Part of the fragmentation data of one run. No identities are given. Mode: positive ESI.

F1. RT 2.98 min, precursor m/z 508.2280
{"peaks": [[110.071, 100], [227.118, 84], [391.213, 74], [419.203, 59], [110.081, 36], [419.219, 28], [437.212, 25], [209.111, 22], [392.217, 18], [368.184, 18]]}

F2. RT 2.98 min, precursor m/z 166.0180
{"peaks": [[84.961, 100], [121.071, 48], [124.038, 40], [152.061, 35], [124.045, 22], [80.050, 19], [78.033, 15], [121.082, 14], [120.049, 14], [122.091, 12]]}

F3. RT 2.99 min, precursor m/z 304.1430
{"peaks": [[126.057, 100], [208.135, 99], [108.046, 92], [286.168, 56], [268.154, 33], [112.115, 25], [226.147, 23], [200.068, 20], [222.077, 19], [286.155, 17]]}

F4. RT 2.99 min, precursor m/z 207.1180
{"peaks": [[108.044, 100], [84.960, 42], [108.050, 36], [149.025, 6], [121.062, 4], [121.070, 4], [150.100, 3], [125.075, 3], [127.057, 3], [123.031, 2]]}

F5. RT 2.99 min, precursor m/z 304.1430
{"peaks": [[108.045, 100], [208.134, 82], [126.056, 73], [286.166, 72], [268.154, 57], [108.051, 36], [200.072, 23], [109.029, 16], [222.077, 16], [190.125, 15]]}

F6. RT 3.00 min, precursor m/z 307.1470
{"peaks": [[177.056, 100], [145.028, 30], [145.038, 11], [178.059, 6], [149.027, 4], [114.102, 4], [117.034, 4], [208.060, 3], [146.032, 2], [121.064, 2]]}

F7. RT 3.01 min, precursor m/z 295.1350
{"peaks": [[136.076, 100], [136.086, 38], [119.051, 34], [91.055, 20], [137.078, 14], [213.095, 8], [121.062, 8], [120.054, 8], [237.082, 8], [138.056, 7]]}

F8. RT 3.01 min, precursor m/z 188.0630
{"peaks": [[104.051, 100], [117.066, 12], [171.099, 12], [115.052, 10], [160.080, 10], [130.032, 9], [68.030, 9], [116.048, 8], [173.120, 8], [128.062, 8]]}

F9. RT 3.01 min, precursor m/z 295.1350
{"peaks": [[136.073, 100], [136.081, 61], [91.057, 28], [137.079, 22], [91.051, 20], [119.048, 18], [112.054, 16], [129.055, 16], [233.998, 15], [121.067, 13]]}

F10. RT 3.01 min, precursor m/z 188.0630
{"peaks": [[104.049, 100], [104.058, 45], [144.052, 31], [68.025, 16], [77.040, 12], [146.073, 11], [158.094, 11], [144.043, 8], [173.076, 8], [115.053, 7]]}

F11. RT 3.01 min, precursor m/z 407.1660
{"peaks": [[263.139, 100], [389.205, 94], [247.146, 59], [273.108, 53], [251.101, 43], [243.131, 42], [108.049, 40], [314.064, 40], [215.087, 39], [263.081, 39]]}

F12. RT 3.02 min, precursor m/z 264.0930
{"peaks": [[167.086, 100], [211.075, 22], [182.080, 20], [168.097, 18], [149.026, 16], [165.068, 12], [183.090, 11], [129.072, 10], [142.028, 8], [152.059, 8]]}

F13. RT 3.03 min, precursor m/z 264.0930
{"peaks": [[167.083, 100], [167.092, 88], [182.087, 64], [129.075, 32], [168.089, 30], [211.076, 29], [165.072, 29], [81.071, 28], [137.075, 26], [164.073, 22]]}

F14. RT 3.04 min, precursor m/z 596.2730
{"peaks": [[578.281, 100], [222.149, 63], [579.292, 32], [240.159, 29], [402.221, 27], [578.301, 17], [178.124, 13], [416.229, 13], [258.168, 12], [258.178, 11]]}

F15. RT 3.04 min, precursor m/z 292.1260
{"peaks": [[210.078, 100], [174.058, 39], [146.062, 38], [147.043, 30], [165.070, 20], [192.072, 19], [149.026, 17], [211.082, 14], [274.152, 14], [193.097, 13]]}

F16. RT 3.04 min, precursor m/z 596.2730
{"peaks": [[578.285, 100], [222.150, 75], [240.162, 44], [222.158, 34], [258.174, 23], [579.280, 19], [402.218, 13], [140.071, 13], [146.083, 12], [241.159, 12]]}

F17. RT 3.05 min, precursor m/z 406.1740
{"peaks": [[388.200, 100], [214.139, 95], [96.057, 69], [406.174, 67], [85.030, 66], [370.073, 64], [249.169, 62], [275.138, 57], [97.037, 51], [262.128, 50]]}

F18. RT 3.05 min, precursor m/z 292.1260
{"peaks": [[210.077, 100], [146.062, 32], [192.067, 30], [164.068, 22], [121.067, 18], [119.047, 16], [91.059, 15], [148.074, 15], [210.113, 13], [149.078, 11]]}

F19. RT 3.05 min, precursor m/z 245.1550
{"peaks": [[164.071, 100], [86.098, 51], [69.072, 50], [217.155, 48], [86.103, 47], [118.072, 43], [228.160, 37], [133.028, 28], [146.065, 27], [128.068, 26]]}

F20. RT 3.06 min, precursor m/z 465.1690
{"peaks": [[285.130, 100], [447.182, 60], [129.107, 46], [303.125, 42], [387.161, 30], [407.185, 30], [130.087, 26], [333.095, 24], [116.071, 22], [301.143, 21]]}

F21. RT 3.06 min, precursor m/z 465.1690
{"peaks": [[285.127, 100], [403.169, 33], [143.126, 23], [171.090, 23], [241.168, 22], [406.265, 22], [98.064, 22], [298.268, 22], [360.256, 21], [130.087, 20]]}

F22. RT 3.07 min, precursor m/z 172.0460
{"peaks": [[94.029, 100], [115.057, 77], [89.940, 68], [127.054, 62], [104.058, 62], [145.076, 54], [117.072, 52], [129.068, 49], [104.050, 43], [130.068, 41]]}

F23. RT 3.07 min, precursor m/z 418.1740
{"peaks": [[400.193, 100], [126.057, 99], [108.040, 77], [226.144, 69], [401.219, 63], [268.961, 58], [260.184, 58], [169.134, 54], [164.088, 51], [209.146, 49]]}

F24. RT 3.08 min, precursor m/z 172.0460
{"peaks": [[104.052, 100], [145.083, 87], [103.056, 72], [154.063, 68], [170.094, 65], [94.031, 54], [128.050, 52], [115.058, 51], [157.090, 50], [115.052, 43]]}

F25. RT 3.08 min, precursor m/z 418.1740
{"peaks": [[108.041, 100], [400.203, 98], [305.163, 91], [127.084, 71], [149.028, 61], [108.087, 59], [314.175, 57], [196.149, 56], [141.071, 55], [126.057, 50]]}

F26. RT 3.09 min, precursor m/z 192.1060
{"peaks": [[174.128, 100], [110.061, 38], [176.113, 12], [176.102, 11], [120.081, 11], [175.129, 9], [132.084, 8], [115.059, 7], [109.059, 6], [128.043, 6]]}

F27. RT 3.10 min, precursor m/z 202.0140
{"peaks": [[175.033, 100], [131.062, 34], [176.039, 6], [103.066, 5], [143.061, 5], [184.076, 4], [91.947, 3], [157.061, 3], [87.016, 2], [130.063, 2]]}

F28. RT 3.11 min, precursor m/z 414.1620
{"peaks": [[184.073, 100], [104.110, 63], [184.084, 40], [397.238, 13], [215.141, 13], [231.122, 12], [369.208, 12], [86.094, 11], [211.103, 10], [336.133, 9]]}

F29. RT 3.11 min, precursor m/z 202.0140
{"peaks": [[175.032, 100], [131.063, 32], [176.038, 7], [159.089, 3], [143.061, 2], [121.035, 2], [124.903, 2], [103.063, 2], [176.045, 2], [101.032, 2]]}

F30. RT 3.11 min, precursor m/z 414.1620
{"peaks": [[184.074, 100], [104.107, 18], [124.013, 9], [234.111, 7], [130.169, 7], [104.115, 6], [317.055, 6], [244.159, 6], [313.931, 5], [241.056, 5]]}

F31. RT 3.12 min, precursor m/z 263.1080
{"peaks": [[120.082, 100], [116.069, 18], [103.056, 15], [70.063, 10], [182.087, 9], [124.040, 9], [116.074, 9], [135.095, 7], [164.071, 6], [121.081, 6]]}

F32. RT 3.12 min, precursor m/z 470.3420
{"peaks": [[409.147, 100], [453.350, 95], [214.161, 92], [322.257, 84], [323.261, 84], [154.098, 81], [424.187, 71], [114.094, 70], [357.292, 70], [452.255, 66]]}

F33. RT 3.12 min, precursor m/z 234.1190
{"peaks": [[152.071, 100], [188.151, 16], [188.142, 14], [134.062, 13], [153.071, 11], [115.057, 10], [160.111, 9], [107.074, 9], [159.109, 8], [153.080, 6]]}

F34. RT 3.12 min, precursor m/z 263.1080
{"peaks": [[120.080, 100], [116.072, 24], [70.066, 10], [130.060, 10], [182.080, 10], [135.090, 8], [124.040, 8], [103.051, 5], [81.071, 5], [136.039, 5]]}

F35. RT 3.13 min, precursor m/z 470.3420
{"peaks": [[320.182, 100], [330.058, 92], [453.205, 80], [209.166, 65], [263.061, 61], [357.285, 60], [357.151, 59], [227.184, 56], [86.094, 54], [309.158, 52]]}

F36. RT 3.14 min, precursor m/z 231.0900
{"peaks": [[130.074, 100], [117.075, 90], [172.074, 86], [163.080, 82], [144.095, 59], [121.065, 42], [132.065, 41], [120.008, 39], [91.057, 36], [148.912, 36]]}

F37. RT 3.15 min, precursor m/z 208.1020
{"peaks": [[84.960, 100], [108.045, 64], [80.051, 63], [109.041, 57], [81.035, 53], [109.073, 35], [109.081, 31], [127.087, 24], [83.086, 14], [191.121, 9]]}

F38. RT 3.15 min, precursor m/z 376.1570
{"peaks": [[284.127, 100], [220.076, 38], [208.146, 33], [294.103, 33], [285.127, 31], [358.157, 23], [284.146, 22], [276.086, 21], [193.118, 20], [126.065, 20]]}

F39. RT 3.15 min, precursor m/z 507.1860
{"peaks": [[507.187, 100], [292.160, 63], [373.170, 55], [343.164, 52], [462.246, 48], [447.185, 44], [143.118, 42], [166.092, 42], [173.114, 41], [387.270, 41]]}

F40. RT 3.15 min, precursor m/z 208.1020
{"peaks": [[80.049, 100], [84.960, 83], [109.076, 79], [109.040, 74], [81.033, 61], [108.045, 46], [127.086, 36], [81.038, 30], [83.085, 24], [126.056, 12]]}

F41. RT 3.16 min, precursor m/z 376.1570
{"peaks": [[284.132, 100], [285.128, 20], [256.135, 15], [359.265, 14], [294.101, 13], [194.100, 12], [261.128, 12], [276.094, 12], [206.021, 10], [113.060, 10]]}

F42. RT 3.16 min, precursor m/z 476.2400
{"peaks": [[86.097, 100], [193.082, 79], [171.117, 76], [378.130, 65], [284.199, 55], [201.124, 46], [237.120, 46], [237.131, 41], [143.118, 38], [263.068, 29]]}

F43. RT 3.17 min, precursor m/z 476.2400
{"peaks": [[86.096, 100], [193.083, 67], [237.121, 58], [171.115, 43], [378.122, 36], [378.138, 31], [306.184, 28], [177.089, 27], [476.243, 22], [458.027, 18]]}

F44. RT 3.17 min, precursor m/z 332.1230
{"peaks": [[287.091, 100], [173.129, 62], [167.039, 31], [101.074, 25], [241.130, 25], [121.066, 25], [135.049, 23], [174.130, 21], [174.064, 20], [163.084, 15]]}

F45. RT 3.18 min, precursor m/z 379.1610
{"peaks": [[266.183, 100], [266.198, 32], [316.269, 31], [362.160, 29], [167.084, 26], [298.091, 26], [121.064, 18], [158.078, 18], [116.068, 18], [317.219, 15]]}

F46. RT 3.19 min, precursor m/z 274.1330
{"peaks": [[134.050, 100], [116.037, 49], [229.122, 47], [147.043, 37], [88.038, 33], [193.059, 23], [112.116, 19], [148.047, 19], [229.129, 18], [224.083, 18]]}

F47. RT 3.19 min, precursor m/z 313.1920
{"peaks": [[114.103, 100], [254.178, 63], [178.124, 40], [112.111, 35], [147.085, 32], [147.075, 25], [72.082, 21], [278.193, 21], [115.084, 20], [137.059, 20]]}

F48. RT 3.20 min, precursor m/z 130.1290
{"peaks": [[103.055, 100], [77.039, 91], [77.043, 48], [103.063, 28], [78.040, 23], [115.053, 17], [115.059, 12], [128.053, 12], [104.057, 11], [69.993, 10]]}

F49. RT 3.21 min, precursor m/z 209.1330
{"peaks": [[109.076, 100], [127.087, 30], [147.045, 13], [127.053, 5], [91.056, 2], [119.051, 2], [110.088, 2], [110.077, 1], [82.069, 1], [67.040, 1]]}

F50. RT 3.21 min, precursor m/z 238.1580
{"peaks": [[221.166, 100], [163.004, 10], [110.082, 9], [193.175, 9], [110.092, 8], [220.092, 8], [222.174, 7], [222.162, 7], [139.088, 6], [109.072, 6]]}

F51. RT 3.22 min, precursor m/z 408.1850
{"peaks": [[120.082, 100], [86.099, 25], [408.187, 18], [233.170, 18], [148.062, 14], [153.063, 14], [295.124, 13], [400.723, 12], [234.111, 11], [143.052, 10]]}

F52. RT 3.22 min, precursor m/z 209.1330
{"peaks": [[109.075, 100], [127.086, 25], [147.044, 13], [127.094, 10], [127.050, 10], [91.055, 7], [82.066, 5], [147.054, 5], [110.088, 4], [110.080, 3]]}

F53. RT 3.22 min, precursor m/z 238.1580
{"peaks": [[221.167, 100], [139.091, 28], [222.164, 17], [120.095, 16], [110.084, 11], [133.081, 9], [220.098, 9], [95.061, 8], [138.873, 8], [109.079, 8]]}

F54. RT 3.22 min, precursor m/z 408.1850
{"peaks": [[120.083, 100], [408.181, 40], [255.105, 29], [295.129, 28], [213.209, 24], [159.993, 22], [391.074, 20], [209.124, 18], [215.077, 17], [86.097, 16]]}

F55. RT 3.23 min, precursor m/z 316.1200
{"peaks": [[211.077, 100], [183.077, 35], [243.104, 30], [165.073, 12], [217.110, 10], [235.104, 8], [184.089, 8], [271.098, 8], [215.085, 7], [95.053, 7]]}

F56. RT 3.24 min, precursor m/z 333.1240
{"peaks": [[241.121, 100], [287.122, 36], [275.114, 33], [252.088, 26], [315.135, 25], [216.074, 23], [274.103, 22], [185.995, 21], [70.067, 21], [134.065, 20]]}

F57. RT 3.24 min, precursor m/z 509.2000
{"peaks": [[145.040, 100], [465.193, 84], [241.040, 79], [491.234, 78], [99.032, 75], [382.195, 66], [492.236, 59], [376.752, 56], [397.091, 53], [450.233, 49]]}

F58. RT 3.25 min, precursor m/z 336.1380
{"peaks": [[207.067, 100], [114.104, 41], [131.129, 35], [175.038, 32], [199.129, 19], [199.116, 18], [139.087, 16], [254.099, 14], [187.053, 13], [140.083, 12]]}

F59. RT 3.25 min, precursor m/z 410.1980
{"peaks": [[112.110, 100], [175.098, 95], [234.057, 74], [393.198, 72], [266.192, 69], [263.060, 68], [237.121, 62], [239.991, 60], [352.083, 56], [152.073, 55]]}

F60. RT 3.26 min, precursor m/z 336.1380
{"peaks": [[207.066, 100], [175.041, 50], [207.075, 50], [131.136, 36], [199.123, 36], [114.105, 34], [120.081, 33], [140.078, 33], [188.040, 21], [175.050, 21]]}

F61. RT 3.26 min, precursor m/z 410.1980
{"peaks": [[410.196, 100], [147.045, 96], [392.205, 96], [329.109, 92], [392.151, 86], [267.184, 68], [213.168, 66], [329.158, 65], [330.154, 64], [160.079, 63]]}

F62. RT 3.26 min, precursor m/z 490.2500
{"peaks": [[329.083, 100], [263.175, 47], [311.205, 39], [293.189, 37], [291.170, 31], [329.101, 26], [311.190, 26], [116.071, 25], [406.246, 22], [216.124, 20]]}

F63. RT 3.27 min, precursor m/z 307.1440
{"peaks": [[177.055, 100], [145.028, 30], [168.034, 23], [225.099, 15], [132.048, 14], [145.036, 10], [117.037, 8], [197.089, 8], [121.105, 7], [149.023, 7]]}

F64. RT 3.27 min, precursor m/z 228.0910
{"peaks": [[128.033, 100], [110.097, 25], [184.114, 24], [110.027, 22], [138.074, 18], [184.076, 17], [165.019, 16], [128.047, 14], [183.106, 14], [82.028, 14]]}

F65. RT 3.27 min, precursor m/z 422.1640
{"peaks": [[363.119, 100], [104.107, 45], [104.114, 15], [364.115, 15], [213.122, 11], [121.067, 8], [86.097, 7], [261.129, 6], [320.065, 5], [217.143, 5]]}

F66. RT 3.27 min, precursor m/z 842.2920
{"peaks": [[842.294, 100], [480.210, 9], [824.272, 5], [462.206, 4], [654.145, 3], [808.432, 3], [422.193, 3], [824.304, 3], [291.163, 3], [480.229, 3]]}

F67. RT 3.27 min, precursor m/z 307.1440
{"peaks": [[177.056, 100], [168.030, 62], [145.030, 41], [225.094, 33], [224.093, 26], [177.067, 20], [226.091, 18], [225.103, 14], [132.043, 12], [150.021, 11]]}

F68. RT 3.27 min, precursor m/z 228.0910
{"peaks": [[128.036, 100], [82.031, 88], [228.095, 32], [128.044, 32], [83.084, 28], [184.081, 26], [127.058, 23], [100.036, 20], [100.041, 19], [130.066, 16]]}

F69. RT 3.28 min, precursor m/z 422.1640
{"peaks": [[363.121, 100], [104.108, 61], [112.116, 34], [146.978, 16], [364.115, 13], [281.151, 13], [239.128, 11], [213.121, 10], [213.129, 10], [370.114, 9]]}

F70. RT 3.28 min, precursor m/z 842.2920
{"peaks": [[842.289, 100], [824.291, 35], [825.307, 20], [712.356, 15], [636.171, 14], [444.208, 12], [290.161, 12], [663.661, 12], [100.117, 12], [236.131, 9]]}

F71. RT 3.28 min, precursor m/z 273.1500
{"peaks": [[147.045, 100], [213.103, 46], [219.152, 33], [119.053, 24], [127.101, 20], [210.153, 16], [182.159, 13], [237.159, 10], [91.056, 10], [127.095, 9]]}

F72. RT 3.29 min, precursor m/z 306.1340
{"peaks": [[224.092, 100], [206.082, 23], [178.087, 13], [177.055, 11], [225.096, 7], [188.075, 6], [160.077, 4], [207.086, 3], [149.032, 3], [145.029, 3]]}

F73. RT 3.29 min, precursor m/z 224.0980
{"peaks": [[124.040, 100], [147.045, 84], [207.150, 54], [179.158, 19], [123.097, 15], [91.055, 13], [97.975, 12], [113.078, 10], [178.086, 10], [125.038, 10]]}

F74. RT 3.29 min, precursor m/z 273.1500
{"peaks": [[147.044, 100], [213.102, 41], [127.098, 30], [119.051, 29], [213.111, 17], [110.072, 9], [210.150, 8], [255.129, 7], [182.154, 7], [148.047, 7]]}

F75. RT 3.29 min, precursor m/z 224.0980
{"peaks": [[147.045, 100], [207.150, 32], [124.041, 30], [179.156, 24], [148.050, 19], [119.052, 12], [96.066, 12], [91.061, 11], [97.968, 9], [125.034, 8]]}

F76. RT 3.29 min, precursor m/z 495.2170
{"peaks": [[214.141, 100], [232.151, 98], [477.183, 93], [152.091, 92], [347.096, 89], [432.133, 89], [418.282, 77], [486.184, 77], [248.089, 74], [409.050, 70]]}

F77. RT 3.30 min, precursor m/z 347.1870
{"peaks": [[193.967, 100], [219.150, 90], [329.210, 75], [149.023, 56], [265.953, 56], [311.199, 53], [193.131, 50], [165.971, 35], [266.105, 33], [210.149, 32]]}

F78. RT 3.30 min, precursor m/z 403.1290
{"peaks": [[345.163, 100], [223.025, 46], [386.139, 44], [387.244, 41], [142.136, 38], [303.129, 36], [174.087, 33], [215.055, 32], [369.098, 31], [248.146, 31]]}

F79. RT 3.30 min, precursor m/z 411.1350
{"peaks": [[330.095, 100], [393.177, 70], [353.083, 55], [203.058, 55], [393.211, 42], [302.178, 38], [375.138, 37], [298.140, 35], [340.139, 29], [168.067, 26]]}

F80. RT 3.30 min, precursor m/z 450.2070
{"peaks": [[267.136, 100], [120.080, 70], [237.131, 59], [366.212, 54], [407.259, 54], [207.076, 53], [379.270, 51], [376.220, 41], [276.155, 38], [333.168, 38]]}

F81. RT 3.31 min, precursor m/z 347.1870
{"peaks": [[193.968, 100], [219.149, 93], [193.124, 89], [149.023, 83], [329.207, 73], [149.978, 64], [265.951, 43], [175.960, 38], [311.201, 33], [210.150, 32]]}

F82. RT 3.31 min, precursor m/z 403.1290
{"peaks": [[322.132, 100], [190.132, 76], [220.087, 75], [149.099, 74], [345.158, 70], [255.085, 70], [345.144, 68], [149.027, 64], [148.050, 63], [172.093, 62]]}

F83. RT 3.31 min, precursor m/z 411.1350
{"peaks": [[411.132, 100], [203.051, 31], [353.079, 26], [330.097, 23], [313.058, 13], [305.075, 12], [243.007, 12], [266.171, 12], [393.220, 11], [184.133, 11]]}

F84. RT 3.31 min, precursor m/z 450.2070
{"peaks": [[120.083, 100], [407.271, 65], [267.137, 59], [289.231, 32], [233.166, 28], [347.147, 26], [366.216, 26], [247.104, 24], [297.150, 23], [267.121, 22]]}

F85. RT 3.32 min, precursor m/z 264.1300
{"peaks": [[108.043, 100], [124.041, 61], [149.025, 59], [123.057, 47], [108.050, 46], [136.076, 25], [147.043, 25], [112.113, 22], [123.044, 18], [105.039, 18]]}

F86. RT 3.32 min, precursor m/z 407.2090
{"peaks": [[323.199, 100], [230.137, 43], [407.210, 32], [164.107, 32], [164.115, 21], [353.209, 21], [210.114, 20], [341.163, 18], [264.132, 15], [86.098, 12]]}

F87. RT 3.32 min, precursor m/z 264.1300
{"peaks": [[108.045, 100], [149.023, 28], [119.051, 22], [81.069, 15], [198.061, 12], [149.035, 12], [183.044, 11], [162.064, 11], [183.079, 11], [120.080, 10]]}

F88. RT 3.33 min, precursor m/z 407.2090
{"peaks": [[323.202, 100], [164.108, 57], [230.141, 53], [323.191, 40], [210.112, 36], [390.159, 18], [112.112, 16], [132.104, 16], [196.139, 15], [212.134, 13]]}

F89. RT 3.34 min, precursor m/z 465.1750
{"peaks": [[383.983, 100], [448.226, 34], [169.059, 32], [268.006, 30], [293.979, 30], [447.259, 29], [317.079, 27], [244.149, 27], [411.249, 25], [192.103, 24]]}

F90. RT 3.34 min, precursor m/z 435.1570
{"peaks": [[217.070, 100], [354.010, 99], [89.066, 91], [418.149, 91], [177.064, 89], [167.047, 82], [321.088, 79], [157.089, 76], [312.977, 76], [305.130, 75]]}

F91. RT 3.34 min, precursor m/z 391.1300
{"peaks": [[217.108, 100], [149.029, 54], [287.110, 43], [217.095, 41], [120.087, 38], [271.104, 35], [116.066, 29], [309.105, 27], [249.117, 26], [129.106, 26]]}

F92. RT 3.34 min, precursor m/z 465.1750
{"peaks": [[383.988, 100], [421.205, 84], [268.011, 84], [352.225, 74], [383.967, 64], [216.103, 62], [448.192, 62], [376.228, 58], [139.085, 54], [447.139, 53]]}

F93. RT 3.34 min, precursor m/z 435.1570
{"peaks": [[280.172, 100], [417.221, 99], [435.153, 73], [167.043, 71], [258.172, 71], [121.062, 68], [418.179, 67], [418.140, 65], [405.189, 64], [305.110, 60]]}

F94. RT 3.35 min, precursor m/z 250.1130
{"peaks": [[168.065, 100], [135.044, 59], [186.132, 52], [168.075, 41], [79.056, 37], [107.050, 33], [81.072, 24], [122.067, 19], [169.074, 19], [98.099, 19]]}

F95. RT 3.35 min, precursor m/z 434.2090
{"peaks": [[434.210, 100], [416.228, 73], [222.148, 47], [240.157, 32], [127.037, 27], [258.177, 27], [353.138, 26], [127.046, 25], [372.229, 22], [221.130, 17]]}

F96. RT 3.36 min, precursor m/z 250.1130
{"peaks": [[168.068, 100], [135.048, 36], [121.069, 24], [169.065, 18], [168.107, 16], [122.063, 15], [147.048, 15], [168.088, 14], [124.044, 13], [169.101, 13]]}

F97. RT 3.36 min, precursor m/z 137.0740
{"peaks": [[92.051, 100], [120.043, 42], [65.038, 40], [65.043, 26], [122.087, 24], [96.084, 12], [80.047, 12], [94.066, 10], [93.032, 9], [105.074, 9]]}

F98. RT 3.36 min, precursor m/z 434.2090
{"peaks": [[434.212, 100], [416.238, 74], [222.149, 57], [127.038, 47], [140.075, 32], [127.047, 32], [240.163, 26], [160.038, 26], [240.149, 22], [416.219, 21]]}

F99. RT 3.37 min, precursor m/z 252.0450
{"peaks": [[213.010, 100], [109.106, 24], [110.972, 22], [68.984, 21], [98.003, 20], [110.978, 18], [108.043, 18], [99.014, 17], [110.070, 16], [139.090, 14]]}

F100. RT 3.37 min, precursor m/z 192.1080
{"peaks": [[149.023, 100], [111.057, 98], [121.032, 52], [110.064, 50], [110.058, 40], [91.060, 18], [93.038, 18], [128.054, 16], [93.032, 15], [121.024, 11]]}

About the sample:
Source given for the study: cover crops
Preparation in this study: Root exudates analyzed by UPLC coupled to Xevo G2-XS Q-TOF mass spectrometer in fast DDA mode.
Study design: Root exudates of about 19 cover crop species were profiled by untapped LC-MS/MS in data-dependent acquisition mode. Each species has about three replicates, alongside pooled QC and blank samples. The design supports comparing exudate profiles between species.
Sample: material: root exudate
Project: CoverCrop RootExudates LCMS/MS DDA
